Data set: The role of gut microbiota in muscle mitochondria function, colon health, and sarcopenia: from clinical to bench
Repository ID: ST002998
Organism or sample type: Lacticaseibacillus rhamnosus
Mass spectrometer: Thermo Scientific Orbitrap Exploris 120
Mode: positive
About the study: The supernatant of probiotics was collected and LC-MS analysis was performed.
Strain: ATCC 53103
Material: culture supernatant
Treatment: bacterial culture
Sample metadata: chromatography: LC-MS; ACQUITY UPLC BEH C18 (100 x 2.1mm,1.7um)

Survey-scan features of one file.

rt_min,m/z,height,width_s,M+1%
1.77,84.1,9.2e5,38,-
1.77,103.1,6.6e5,23,-
1.77,790.3,6.6e5,7,-
1.77,126.1,6.3e5,5,-
1.77,360.1,6.2e5,5,-
1.77,779.8,5.4e5,3,-
1.78,909.6,1.5e6,7,-
1.78,714.1,6.2e5,17,-
1.79,710.1,1.9e6,19,-
1.79,686.1,1.4e6,15,-
1.79,225.1,1.3e6,5,-
1.79,686.4,1.1e6,10,-
1.79,790.5,6.5e5,11,-
1.79,662.4,5.7e5,10,-
1.80,197.1,6.1e6,4,-
1.80,709.1,2.2e6,17,-
1.80,709.5,2.0e6,16,-
1.80,299.0,1.6e6,5,-
1.80,685.8,1.5e6,22,-
1.80,510.8,1.4e6,11,-
1.80,1062.4,1.3e6,10,32
1.80,525.3,1.2e6,7,-
1.80,543.2,1.2e6,4,-
1.80,326.1,8.1e5,3,-
1.80,662.1,7.8e5,21,-
1.80,801.0,7.4e5,6,76
1.80,155.2,6.9e5,3,-
1.80,801.6,6.2e5,9,-
1.80,160.1,6.1e5,27,-
1.80,408.2,5.7e5,19,-
1.80,1038.7,5.5e5,18,74
1.80,1039.0,5.3e5,7,-
1.80,1038.3,5.0e5,8,-
1.80,790.8,5.0e5,5,-
1.80,725.5,5.0e5,13,-
1.80,1076.1,4.9e5,9,91
1.81,245.2,2.9e6,9,15
1.81,1090.7,2.5e6,11,64
1.81,224.1,1.5e6,4,-
1.81,265.2,1.3e6,5,-
1.81,207.1,1.0e6,5,-
1.81,267.1,8.3e5,9,-
1.81,801.3,7.3e5,7,-
1.81,1092.2,7.1e5,19,-
1.81,525.8,6.8e5,6,-
1.81,676.4,6.6e5,7,-
1.81,576.8,5.5e5,5,-
1.81,81.5,5.5e5,16,-
1.81,811.2,5.1e5,11,-
1.82,597.9,5.6e6,8,13
1.82,555.4,3.9e6,9,17
1.82,312.1,3.3e6,4,-
1.82,482.3,2.6e6,9,-
1.82,555.9,2.0e6,10,-
1.82,305.1,1.9e6,9,33
1.82,724.8,1.7e6,16,-
1.82,222.1,1.6e6,8,-
1.82,482.8,1.2e6,5,-
1.82,641.1,1.2e6,20,-
1.82,372.1,1.2e6,3,-
1.82,1062.7,1.1e6,7,-
1.82,1047.4,1.1e6,7,-
1.82,180.1,8.4e5,5,-
1.82,1000.6,8.0e5,9,-
1.82,812.2,7.9e5,10,-
1.82,812.0,7.8e5,5,-
1.82,324.2,7.5e5,11,-
1.82,801.5,7.3e5,7,-
1.82,739.8,7.2e5,15,-
1.82,1076.7,6.7e5,8,93
1.82,762.2,6.4e5,7,-
1.82,1075.7,5.0e5,10,-
1.82,1054.7,4.9e5,11,-
1.83,724.5,2.4e6,13,-
1.83,952.6,1.8e6,17,-
1.83,407.2,1.8e6,7,-
1.83,723.8,1.7e6,13,-
1.83,953.1,1.6e6,17,-
1.83,724.1,1.6e6,13,63
1.83,732.8,1.3e6,5,-
1.83,700.8,1.3e6,11,-
1.83,732.5,1.2e6,5,-
1.83,1077.4,6.6e5,8,-
1.83,254.1,6.3e5,15,-
1.83,334.1,5.9e5,3,-
1.84,748.5,6.8e6,13,-
1.84,1113.2,1.3e6,13,35
1.84,1112.7,1.2e6,16,72
1.84,1091.2,1.2e6,4,-
1.84,223.1,1.1e6,4,-
1.84,178.1,1.1e6,17,-
1.84,1077.0,9.8e5,5,-
1.84,375.2,9.4e5,3,-
1.84,1062.0,9.3e5,7,69
1.84,1134.7,8.4e5,8,-
1.84,672.9,5.2e5,13,-
1.84,761.8,4.9e5,8,-
1.85,272.1,2.9e6,7,-
1.85,227.0,2.1e6,5,-
1.85,547.3,1.2e6,6,-
1.85,141.1,1.1e6,5,-
1.85,144.1,1.1e6,3,-
1.85,577.9,1.0e6,9,-
1.85,823.3,8.4e5,7,-
1.85,812.6,8.0e5,7,-
1.85,323.1,6.3e5,5,-
1.85,891.5,4.8e5,13,-
1.87,70.1,2.9e6,5,-
1.87,120.1,1.7e6,5,-
1.87,319.1,1.3e6,4,-
1.87,318.2,9.7e5,5,-
1.87,430.3,7.7e5,22,-
1.87,100.1,7.1e5,3,-
1.87,97.1,6.4e5,5,-
1.87,915.1,4.9e5,17,-
1.88,619.4,5.1e6,9,-
1.88,259.1,2.4e6,5,-
1.88,577.4,2.0e6,9,-
1.88,739.1,1.3e6,7,-
1.88,296.1,1.1e6,5,-
1.88,1091.4,5.6e5,6,-
1.88,812.8,5.6e5,5,-
1.88,1135.7,5.5e5,9,-
1.88,845.0,5.1e5,7,-
1.88,281.1,4.8e5,3,-
1.89,762.8,7.6e6,11,16
1.89,762.5,5.9e6,15,47
1.89,211.1,5.6e6,4,12
1.89,763.2,4.6e6,15,9
1.89,619.9,3.3e6,8,-
1.89,273.1,1.8e6,5,-
1.89,738.8,1.4e6,7,-
1.89,715.8,6.8e5,12,-
1.89,834.2,6.4e5,6,-
1.89,1135.2,6.0e5,17,-
1.89,723.5,5.4e5,13,-
1.89,286.1,5.2e5,7,-
1.90,88.1,4.9e6,4,-
1.90,739.5,1.1e6,15,-
1.90,264.1,1.0e6,5,-
1.90,247.1,5.9e5,6,-
1.90,250.1,5.8e5,4,-
1.90,548.2,5.6e5,5,-
1.90,163.1,5.5e5,7,-
1.90,811.4,4.9e5,9,-
1.91,504.3,3.3e6,8,19
1.91,452.3,2.3e6,18,16
1.91,330.2,1.7e6,4,21
1.91,504.8,1.6e6,7,-
1.91,655.8,1.3e6,21,-
1.91,532.8,1.1e6,13,-
1.91,569.4,1.1e6,6,-
1.91,184.1,8.5e5,4,-
1.91,834.5,6.5e5,7,-
1.91,744.8,5.8e5,18,-
1.91,834.8,5.5e5,11,-
1.92,474.3,7.7e6,15,17
1.92,777.5,5.1e6,11,17
1.92,777.2,4.4e6,10,38
1.92,777.8,3.8e6,6,-
1.92,320.1,3.6e6,5,13
1.92,474.8,3.5e6,14,-
1.92,152.1,3.4e6,4,-
1.92,656.1,1.4e6,19,-
1.92,599.4,1.3e6,5,27
1.92,336.1,1.2e6,5,-
1.92,975.1,1.2e6,18,-
1.92,554.8,1.1e6,9,-
1.92,821.9,1.1e6,6,45
1.92,753.1,9.6e5,10,-
1.92,753.5,9.1e5,13,-
1.92,761.8,8.2e5,3,-
1.92,997.6,8.0e5,28,-
1.92,845.6,6.9e5,5,-
1.92,776.5,6.8e5,18,-
1.92,569.9,6.7e5,7,-
1.92,730.5,6.7e5,11,-
1.92,599.9,6.3e5,7,-
1.92,738.1,6.1e5,10,-
1.92,845.3,6.0e5,5,53
1.92,587.7,5.2e5,15,-
1.92,183.1,5.1e5,8,-
1.93,186.1,7.7e6,8,-
1.93,997.1,6.8e5,15,83
1.93,935.5,5.6e5,13,-
1.93,737.8,5.4e5,15,-
1.94,641.4,3.0e6,7,-
1.94,169.1,2.8e6,3,-
1.94,641.9,2.1e6,7,-
1.94,792.5,2.1e6,11,-
1.94,526.8,1.8e6,6,-
1.94,670.4,1.5e6,17,-
1.94,452.8,9.9e5,18,-
1.94,208.1,8.2e5,3,-
1.94,194.1,8.2e5,9,-
1.94,996.6,7.4e5,7,-
1.94,845.1,6.0e5,4,53
1.94,979.5,5.6e5,13,53
1.94,844.5,5.4e5,3,-
1.94,851.5,4.8e5,10,-
1.95,526.3,3.3e6,6,19
1.95,792.2,3.1e6,11,-
1.95,497.3,2.6e6,12,-
1.95,202.1,8.1e5,5,-
1.95,498.8,7.9e5,7,-
1.95,282.1,7.4e5,4,-
1.95,744.5,7.3e5,14,-
1.95,481.3,6.6e5,9,-
1.95,316.2,6.1e5,7,-
1.96,554.3,2.7e6,9,-
1.96,791.8,2.7e6,11,46
1.96,670.8,1.6e6,13,-
1.96,685.4,1.6e6,15,-
1.96,227.1,1.6e6,5,-
1.96,715.1,1.3e6,17,-
1.96,807.2,1.3e6,11,-
1.96,836.2,1.0e6,9,-
1.96,752.8,9.6e5,5,-
1.96,338.2,8.4e5,6,-
1.96,768.2,7.2e5,13,-
1.96,613.4,6.8e5,11,-
1.96,856.5,6.6e5,4,-
1.96,609.7,6.3e5,11,-
1.96,782.1,5.6e5,3,-
1.96,1019.2,5.5e5,15,65
1.98,806.9,2.0e6,9,-
1.98,225.2,1.9e6,5,-
1.98,806.5,1.6e6,11,70
1.98,700.5,1.4e6,25,-
1.98,850.9,8.8e5,8,-
1.98,716.4,8.5e5,7,-
1.98,996.6,8.0e5,4,-
1.98,503.3,6.9e5,9,-
1.98,621.4,6.5e5,8,-
1.98,797.1,6.4e5,3,-
1.98,851.2,5.9e5,7,-
1.98,591.4,5.8e5,9,-
1.98,716.9,5.8e5,15,-
1.98,354.1,5.4e5,6,-
2.00,243.1,7.6e5,7,-
2.01,548.3,3.6e6,7,18
2.01,548.8,2.3e6,5,-
2.01,663.4,1.6e6,7,42
2.01,821.5,1.6e6,10,-
2.01,685.1,1.6e6,13,44
2.01,259.1,1.4e6,5,-
2.01,663.9,1.3e6,6,-
2.01,821.2,1.3e6,9,49
2.01,376.2,1.2e6,17,-
2.01,287.1,1.1e6,5,-
2.01,767.2,1.1e6,12,-
2.01,142.1,9.6e5,4,-
2.01,674.8,9.6e5,4,-
2.01,753.1,9.2e5,5,-
2.01,576.9,8.5e5,11,-
2.01,865.6,7.0e5,9,-
2.01,850.5,7.0e5,9,-
2.01,631.7,6.2e5,4,-
2.01,865.2,5.8e5,8,87
2.01,786.5,5.7e5,8,-
2.01,1023.6,5.7e5,13,-
2.01,213.1,5.6e5,7,-
2.01,653.4,5.5e5,9,-
2.01,786.3,4.9e5,7,-
2.02,308.2,6.9e6,3,16
2.02,123.1,5.6e6,3,-
2.02,188.1,3.0e6,9,-
2.02,576.4,2.0e6,11,-
2.02,700.1,1.9e6,8,-
2.02,1018.6,1.8e6,10,54
2.02,216.1,1.7e6,4,20
2.02,974.6,1.7e6,11,55
2.02,781.8,1.6e6,7,56
2.02,570.9,1.5e6,5,-
2.02,699.8,1.5e6,9,-
2.02,689.5,1.4e6,3,-
2.02,782.2,1.4e6,9,46
2.02,714.8,1.3e6,11,-
2.02,714.5,1.2e6,13,-
2.02,689.8,1.2e6,3,-
2.02,689.1,1.2e6,3,27
2.02,782.5,1.2e6,9,-
2.02,767.5,1.1e6,11,-
2.02,715.5,1.1e6,14,-
2.02,729.8,1.0e6,15,-
2.02,525.3,9.7e5,7,-
2.02,437.2,9.6e5,5,-
2.02,635.4,9.5e5,10,-
2.02,730.1,9.2e5,13,-
2.02,521.3,8.7e5,7,-
2.02,835.9,8.6e5,3,-
2.02,836.5,8.0e5,8,-
2.02,752.5,7.4e5,9,-
2.02,760.4,6.6e5,13,-
2.02,675.1,6.2e5,5,-
2.02,643.4,5.3e5,6,-
2.02,742.8,5.3e5,3,-
2.02,738.1,5.2e5,3,-
2.02,728.5,5.1e5,6,-
2.02,204.1,5.0e5,5,-
2.03,767.8,1.0e6,13,-
2.03,199.1,9.4e5,3,-
2.04,570.4,2.5e6,6,-
2.04,796.5,1.7e6,8,-
2.04,797.2,1.5e6,6,-
2.04,704.1,1.3e6,4,-
2.04,704.5,9.7e5,3,-
2.04,703.8,9.5e5,4,46
2.04,543.3,9.0e5,5,-
2.04,757.5,5.9e5,7,-
2.05,181.1,3.7e6,4,12
2.05,796.8,1.8e6,11,-
2.05,598.9,8.0e5,10,-
2.05,653.7,7.6e5,6,-
2.05,1100.2,5.8e5,3,-
2.05,1067.6,5.4e5,9,-
2.06,215.1,2.4e6,5,-
2.06,1062.6,2.0e6,11,49
2.06,718.8,1.2e6,5,-
2.06,149.1,1.1e6,5,-
2.06,729.5,1.1e6,7,-
2.06,657.4,9.6e5,5,-
2.06,808.3,7.9e5,11,-
2.06,1121.7,5.6e5,4,98
2.06,772.5,5.3e5,5,-
2.06,539.3,5.0e5,5,-
2.06,880.6,5.0e5,9,-
2.06,787.8,4.9e5,14,-
2.08,261.1,3.9e6,4,13
2.08,592.4,3.4e6,4,-
2.08,283.1,2.4e6,3,-
2.08,811.8,1.9e6,11,-
2.08,572.8,1.8e6,5,-
2.08,592.9,1.8e6,5,-
2.08,718.5,1.6e6,3,27
2.08,841.2,1.5e6,2,-
2.08,753.8,1.4e6,4,35
2.08,754.2,1.4e6,5,-
2.08,550.8,1.4e6,8,-
2.08,694.4,1.3e6,13,-
2.08,797.5,1.3e6,10,-
2.08,520.8,1.2e6,10,-
2.08,754.5,1.1e6,5,-
2.08,743.8,1.0e6,10,-
2.08,657.9,1.0e6,15,-
2.08,273.1,9.6e5,7,-
2.08,758.5,9.4e5,5,66
2.08,729.1,9.4e5,12,-
2.08,758.8,8.7e5,7,-
2.08,707.4,8.6e5,5,36
2.08,573.3,8.4e5,5,-
2.08,393.2,7.7e5,7,-
2.08,528.8,7.5e5,10,-
2.08,880.2,7.0e5,7,-
2.08,808.0,4.9e5,6,71
2.08,151.1,4.9e5,3,-
2.09,811.2,1.9e6,7,63
2.09,237.2,1.5e6,3,-
2.09,547.3,1.4e6,5,-
2.09,679.4,1.2e6,6,26
2.09,733.5,1.1e6,5,-
2.09,733.8,7.9e5,4,-
2.09,773.2,7.3e5,9,-
2.09,759.2,7.1e5,9,-
2.09,547.8,6.5e5,8,-
2.09,561.3,6.1e5,5,-
2.09,511.3,5.3e5,3,-
2.09,156.1,5.3e5,4,-
2.09,830.0,5.0e5,4,-
2.10,813.2,1.0e6,3,-
2.10,733.1,9.4e5,5,41
2.10,679.9,8.1e5,5,-
2.10,773.5,7.7e5,11,55
2.10,819.6,6.7e5,5,-
2.10,1111.6,5.1e5,5,-
2.11,129.1,6.3e6,3,-
2.11,307.0,4.3e6,7,-
2.11,825.9,3.1e6,5,-
2.11,614.4,2.7e6,4,-
2.11,811.5,2.5e6,10,-
2.11,768.5,2.5e6,5,23
2.11,586.8,2.4e6,8,-
2.11,768.8,2.3e6,4,-
2.11,594.8,1.6e6,8,-
2.11,587.3,1.5e6,5,-
2.11,211.1,1.5e6,5,-
2.11,797.2,1.5e6,5,-
2.11,569.3,1.5e6,4,-
2.11,565.3,1.5e6,7,-
2.11,769.2,1.3e6,5,-
2.11,1107.6,1.1e6,7,56
2.11,614.9,1.1e6,5,-
2.11,551.2,1.0e6,4,37
2.11,744.1,1.0e6,8,-
2.11,657.4,1.0e6,3,-
2.11,747.8,9.9e5,3,-
2.11,748.2,9.2e5,3,-
2.11,595.3,8.9e5,7,-
2.11,167.1,8.5e5,5,-
2.11,575.3,8.1e5,5,-
